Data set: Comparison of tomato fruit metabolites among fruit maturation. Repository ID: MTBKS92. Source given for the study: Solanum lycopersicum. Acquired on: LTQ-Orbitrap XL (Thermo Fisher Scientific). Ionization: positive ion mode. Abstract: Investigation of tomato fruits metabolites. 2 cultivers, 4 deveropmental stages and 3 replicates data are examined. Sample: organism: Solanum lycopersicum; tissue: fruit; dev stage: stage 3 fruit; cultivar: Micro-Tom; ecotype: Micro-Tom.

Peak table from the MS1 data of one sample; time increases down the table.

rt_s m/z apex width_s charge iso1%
54 129.066 1.5e5 5 - -
54 546.597 1.3e5 7 1 30
54 156.077 1.2e5 11 - -
54 432.171 1.1e5 7 - -
54 142.086 6.0e4 15 - -
55 101.060 3.9e5 3 - -
55 282.120 3.9e5 3 - -
55 124.039 3.7e5 5 - -
55 650.207 3.6e5 5 1 17
55 187.108 3.5e5 5 - -
55 255.097 3.4e5 3 - -
55 362.085 3.4e5 3 - -
55 339.155 3.4e5 5 - -
55 134.081 3.4e5 5 - -
55 174.112 2.9e5 3 - -
55 204.087 2.9e5 10 - -
55 136.076 2.8e5 6 - -
55 335.064 2.7e5 5 - -
55 123.055 2.6e5 3 - -
55 175.108 2.6e5 5 - -
55 218.102 2.1e5 3 - -
55 321.058 2.0e5 3 - -
55 728.142 1.8e5 5 - -
55 513.122 1.6e5 11 - -
55 191.103 1.6e5 5 - -
55 146.081 1.6e5 8 - -
55 337.089 1.6e5 5 - -
55 346.047 1.3e5 14 - -
55 460.202 1.3e5 3 - -
55 327.441 1.3e5 8 - -
55 277.032 1.3e5 8 - -
55 231.027 1.2e5 3 - -
55 180.033 8.9e4 6 - -
55 577.868 7.3e4 12 - -
55 577.744 6.6e4 17 - -
55 577.782 5.4e4 12 - -
55 100.076 5.3e4 9 - -
55 1044.383 5.2e4 14 - -
55 189.768 5.2e4 24 - -
56 194.048 4.4e5 5 - -
